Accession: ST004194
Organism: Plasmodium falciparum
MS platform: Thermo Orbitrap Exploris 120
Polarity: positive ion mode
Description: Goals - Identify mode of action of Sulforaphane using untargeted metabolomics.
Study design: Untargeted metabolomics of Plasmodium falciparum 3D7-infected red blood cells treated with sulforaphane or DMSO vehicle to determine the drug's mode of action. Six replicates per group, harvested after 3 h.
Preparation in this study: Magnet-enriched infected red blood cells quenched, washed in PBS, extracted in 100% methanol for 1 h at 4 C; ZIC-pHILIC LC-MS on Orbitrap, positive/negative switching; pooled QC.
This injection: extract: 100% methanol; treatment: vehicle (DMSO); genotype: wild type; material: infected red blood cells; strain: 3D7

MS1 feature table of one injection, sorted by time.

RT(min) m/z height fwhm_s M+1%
20.21 227.169 5.0e5 7 -
20.24 162.149 1.4e6 10 -
20.24 679.561 2.2e5 33 -
20.26 75.613 1.3e6 11 -
20.27 104.107 8.1e5 4 -
20.30 90.091 1.6e6 21 7
20.32 227.169 5.2e5 11 -
20.32 340.748 2.7e5 26 -
20.32 168.069 2.2e5 18 -
20.35 75.613 1.2e6 7 -
20.35 74.096 6.6e5 9 -
20.36 100.112 6.7e5 25 -
20.39 144.982 2.3e6 9 -
20.39 340.273 4.8e5 37 39
20.42 227.168 4.0e5 14 -
20.44 162.149 1.9e6 5 -
20.47 202.078 1.5e6 27 -
20.47 340.242 2.6e5 19 -
20.47 454.368 2.1e5 28 -
20.50 162.149 2.1e6 4 -
20.53 144.982 2.6e6 4 -
20.55 75.502 3.2e6 8 -
20.55 90.091 1.5e6 7 5
20.55 679.561 2.2e5 12 -
20.56 340.277 2.1e5 9 -
20.58 162.149 1.9e6 6 -
20.65 75.613 1.4e6 23 -
20.67 162.149 2.2e6 6 -
20.67 227.168 4.4e5 25 -
20.67 679.473 4.0e5 11 -
20.72 144.982 2.4e6 14 -
20.72 74.096 8.6e5 23 -
20.75 679.561 2.1e5 7 -
20.81 314.220 2.1e5 12 -
20.82 144.982 2.5e6 7 -
